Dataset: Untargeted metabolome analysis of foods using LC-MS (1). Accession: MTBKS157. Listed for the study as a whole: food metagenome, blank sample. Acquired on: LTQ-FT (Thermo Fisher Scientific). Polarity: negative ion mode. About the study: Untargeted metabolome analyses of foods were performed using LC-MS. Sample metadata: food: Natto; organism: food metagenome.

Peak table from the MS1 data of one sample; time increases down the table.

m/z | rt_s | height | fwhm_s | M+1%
535.110 | 2919 | 2.0e5 | 22 | 26
773.397 | 2919 | 9.4e4 | 11 | 50
354.204 | 2919 | 7.3e4 | 16 | -
750.405 | 2921 | 2.3e5 | 17 | 32
1040.534 | 2921 | 1.2e5 | 15 | 70
690.570 | 2921 | 7.0e4 | 19 | -
253.051 | 2921 | 6.7e4 | 20 | -
846.362 | 2921 | 6.6e4 | 11 | 81
789.219 | 2921 | 5.8e4 | 31 | -
640.303 | 2923 | 3.1e5 | 15 | 62
617.300 | 2923 | 1.6e5 | 15 | -
699.230 | 2923 | 1.6e5 | 15 | 36
539.177 | 2923 | 6.3e4 | 17 | 26
809.304 | 2923 | 5.7e4 | 13 | 47
1025.627 | 2925 | 1.9e5 | 15 | 52
554.393 | 2925 | 5.9e4 | 15 | 34
591.240 | 2926 | 9.5e4 | 13 | 30
973.944 | 2929 | 1.5e5 | 14 | 103
495.262 | 2929 | 5.8e4 | 14 | 31
669.306 | 2931 | 2.0e5 | 18 | 59
838.459 | 2931 | 1.3e5 | 28 | 99
790.257 | 2931 | 6.6e4 | 13 | 34
717.420 | 2931 | 6.6e4 | 16 | 35
692.308 | 2931 | 6.5e4 | 20 | 33
1293.617 | 2932 | 2.5e5 | 19 | 71
775.358 | 2932 | 6.3e4 | 8 | 106
611.271 | 2934 | 9.9e4 | 21 | 32
690.544 | 2934 | 7.7e4 | 18 | -
690.372 | 2934 | 6.8e4 | 16 | 34
1386.626 | 2934 | 6.3e4 | 14 | 118
639.157 | 2936 | 7.0e4 | 20 | -
883.362 | 2936 | 5.9e4 | 14 | 90
1309.546 | 2937 | 9.7e4 | 14 | 70
690.558 | 2937 | 6.9e4 | 12 | -
1310.047 | 2937 | 6.8e4 | 12 | 100
613.832 | 2937 | 6.5e4 | 16 | -
1311.281 | 2937 | 5.6e4 | 9 | -
1301.614 | 2939 | 2.9e5 | 14 | 125
614.188 | 2939 | 1.5e5 | 22 | 40
1332.611 | 2939 | 1.4e5 | 14 | 137
1310.946 | 2939 | 8.9e4 | 12 | -
469.340 | 2939 | 6.0e4 | 24 | 30
700.306 | 2941 | 2.4e5 | 20 | 62
424.225 | 2941 | 8.6e4 | 18 | 19
1295.109 | 2941 | 6.3e4 | 13 | 46
520.203 | 2942 | 2.8e5 | 17 | 23
670.394 | 2942 | 6.6e4 | 13 | 41
914.907 | 2942 | 5.7e4 | 11 | 111
973.504 | 2944 | 1.4e5 | 20 | 55
533.131 | 2946 | 9.4e4 | 15 | 26
1207.578 | 2948 | 1.8e5 | 14 | 114
649.299 | 2948 | 1.5e5 | 14 | 38
1229.086 | 2948 | 1.1e5 | 27 | 36
1280.606 | 2948 | 6.0e4 | 17 | 95
690.581 | 2948 | 5.8e4 | 10 | -
613.849 | 2948 | 5.7e4 | 10 | -
648.300 | 2951 | 8.2e4 | 16 | 76
945.925 | 2951 | 6.5e4 | 16 | 90
596.277 | 2953 | 1.7e5 | 18 | 55
619.203 | 2953 | 6.2e4 | 18 | 38
1126.552 | 2953 | 6.1e4 | 14 | 124
421.208 | 2953 | 6.0e4 | 25 | 30
1147.558 | 2955 | 2.6e5 | 14 | 54
1105.546 | 2955 | 2.4e5 | 20 | 65
1106.048 | 2955 | 8.2e4 | 12 | 192
974.435 | 2957 | 2.6e5 | 17 | 106
1228.584 | 2957 | 8.2e4 | 25 | 91
574.362 | 2957 | 6.6e4 | 18 | 38
575.141 | 2957 | 6.4e4 | 16 | 21
467.214 | 2957 | 5.8e4 | 20 | -
451.219 | 2959 | 1.3e5 | 15 | 19
481.229 | 2959 | 6.7e4 | 13 | 26
525.198 | 2961 | 3.0e5 | 17 | 26
806.900 | 2961 | 6.2e4 | 23 | 99
471.224 | 2962 | 8.2e4 | 16 | 24
578.302 | 2962 | 8.2e4 | 13 | 33
681.167 | 2962 | 6.9e4 | 13 | 29
804.394 | 2964 | 1.7e5 | 14 | 40
1011.557 | 2964 | 1.3e5 | 14 | 42
1409.626 | 2964 | 1.1e5 | 16 | 84
683.303 | 2966 | 2.5e5 | 16 | 57
269.046 | 2966 | 7.7e4 | 18 | -
706.306 | 2968 | 3.0e5 | 24 | 65
1367.613 | 2968 | 1.3e5 | 30 | 67
433.114 | 2968 | 8.1e4 | 18 | 22
813.283 | 2968 | 7.4e4 | 18 | -
1359.615 | 2968 | 6.5e4 | 16 | 145
934.360 | 2969 | 8.5e4 | 11 | 77
721.311 | 2971 | 1.0e5 | 19 | 63
690.573 | 2971 | 7.4e4 | 31 | -
950.501 | 2971 | 6.7e4 | 25 | 51
613.841 | 2971 | 5.6e4 | 30 | -
508.278 | 2973 | 2.3e5 | 16 | 22
489.309 | 2973 | 1.1e5 | 21 | 27
646.302 | 2975 | 3.1e5 | 17 | 66
1322.618 | 2975 | 2.9e5 | 10 | 145
1294.119 | 2975 | 2.1e5 | 10 | 147
692.308 | 2975 | 1.6e5 | 16 | 77
690.557 | 2976 | 6.8e4 | 10 | -
554.393 | 2976 | 6.5e4 | 21 | 30
1177.591 | 2980 | 1.0e5 | 9 | 73
625.297 | 2980 | 8.2e4 | 18 | 63
798.310 | 2980 | 6.6e4 | 23 | 98
613.872 | 2980 | 5.8e4 | 12 | -
662.297 | 2981 | 2.7e5 | 15 | 51
963.402 | 2981 | 1.4e5 | 14 | 52
598.288 | 2981 | 1.2e5 | 18 | 34
639.295 | 2981 | 9.1e4 | 13 | 49
1355.469 | 2981 | 5.8e4 | 18 | 80
1385.478 | 2983 | 2.5e5 | 15 | 70
701.389 | 2983 | 9.3e4 | 17 | 48
1117.546 | 2983 | 7.8e4 | 14 | 61
613.849 | 2983 | 7.2e4 | 59 | -
789.223 | 2983 | 5.8e4 | 13 | -
1279.600 | 2985 | 9.5e4 | 11 | 54
1163.480 | 2985 | 7.4e4 | 10 | 52
295.098 | 2985 | 5.8e4 | 15 | -
354.204 | 2987 | 1.4e5 | 17 | 18
992.354 | 2987 | 8.6e4 | 16 | 59
1053.292 | 2989 | 1.4e5 | 12 | 58
640.303 | 2989 | 1.0e5 | 12 | 72
1235.613 | 2989 | 8.8e4 | 14 | 57
434.276 | 2989 | 6.4e4 | 16 | 26
675.306 | 2991 | 1.1e5 | 22 | -
465.104 | 2991 | 8.5e4 | 17 | 27
654.300 | 2991 | 7.1e4 | 17 | 87
995.355 | 2991 | 6.5e4 | 17 | 44
1263.608 | 2991 | 5.9e4 | 10 | 77
686.331 | 2991 | 5.7e4 | 16 | 45
505.136 | 2993 | 1.2e5 | 19 | 26
690.585 | 2993 | 7.2e4 | 44 | -
439.089 | 2993 | 6.9e4 | 17 | 22
838.950 | 2995 | 1.5e5 | 21 | 102
469.340 | 2995 | 1.0e5 | 17 | 22
683.266 | 2997 | 1.1e5 | 15 | 40
370.235 | 2997 | 8.0e4 | 17 | 19
613.826 | 2997 | 6.5e4 | 11 | -
1352.117 | 2999 | 2.3e5 | 13 | -
1249.591 | 2999 | 2.0e5 | 13 | 132
625.429 | 3000 | 1.4e5 | 15 | 36
1089.552 | 3000 | 8.7e4 | 23 | 68
303.139 | 3000 | 5.7e4 | 17 | -
481.229 | 3002 | 1.3e5 | 13 | 22
648.300 | 3002 | 1.1e5 | 15 | 86
1220.587 | 3002 | 8.9e4 | 17 | 120
693.240 | 3002 | 7.3e4 | 17 | 28
690.572 | 3002 | 6.5e4 | 22 | -
413.073 | 3002 | 5.7e4 | 25 | -
618.387 | 3004 | 6.0e4 | 13 | 34
596.277 | 3006 | 2.6e5 | 20 | 67
604.336 | 3006 | 7.0e4 | 13 | 31
647.310 | 3008 | 1.8e5 | 13 | 60
624.308 | 3008 | 7.1e4 | 13 | 69
598.288 | 3010 | 1.7e5 | 17 | 38
895.001 | 3010 | 6.1e4 | 15 | 108
957.971 | 3013 | 2.3e5 | 17 | 94
996.412 | 3013 | 5.8e4 | 13 | 59
1068.434 | 3015 | 1.2e5 | 13 | 58
838.380 | 3015 | 9.7e4 | 15 | 49
872.422 | 3015 | 9.2e4 | 13 | 45
690.311 | 3017 | 1.2e5 | 17 | 86
676.278 | 3019 | 1.2e5 | 16 | 24
609.293 | 3021 | 1.4e5 | 16 | 35
933.370 | 3021 | 1.2e5 | 18 | 88
808.463 | 3021 | 6.1e4 | 14 | 41
839.336 | 3023 | 2.3e5 | 18 | 90
1199.430 | 3023 | 7.5e4 | 16 | 94
1105.396 | 3025 | 1.8e5 | 12 | 114
853.374 | 3025 | 1.4e5 | 15 | 49
743.351 | 3025 | 7.2e4 | 23 | 41
1129.311 | 3025 | 6.0e4 | 17 | 51
613.859 | 3025 | 5.6e4 | 18 | -
1329.301 | 3027 | 6.2e4 | 12 | 143
1023.285 | 3029 | 1.8e5 | 22 | 51
1109.244 | 3031 | 2.1e5 | 21 | 54
1156.432 | 3031 | 1.9e5 | 11 | 125
1163.422 | 3031 | 6.6e4 | 15 | 129
503.325 | 3031 | 5.8e4 | 17 | 30
690.555 | 3033 | 6.7e4 | 11 | -
715.283 | 3033 | 6.6e4 | 19 | 34
613.830 | 3033 | 6.4e4 | 9 | -
897.360 | 3034 | 1.2e5 | 14 | 92
473.150 | 3034 | 6.3e4 | 22 | -
1198.592 | 3034 | 5.9e4 | 16 | 109
911.455 | 3034 | 5.7e4 | 18 | 46
659.126 | 3036 | 1.6e5 | 20 | 30
670.314 | 3036 | 1.2e5 | 14 | 73
1250.128 | 3036 | 1.2e5 | 12 | 42
1263.605 | 3036 | 1.1e5 | 16 | 76
1256.615 | 3036 | 9.6e4 | 10 | 130
631.298 | 3036 | 9.0e4 | 18 | 78
561.294 | 3036 | 6.8e4 | 24 | 32
654.300 | 3038 | 2.5e5 | 16 | 61
581.272 | 3038 | 6.0e4 | 16 | 50
1069.291 | 3041 | 7.9e4 | 14 | 54
1099.301 | 3041 | 6.0e4 | 32 | -
975.520 | 3041 | 5.8e4 | 14 | 55
1321.608 | 3043 | 8.6e4 | 16 | 83
663.445 | 3047 | 8.0e4 | 17 | 32
648.300 | 3047 | 7.7e4 | 11 | 52
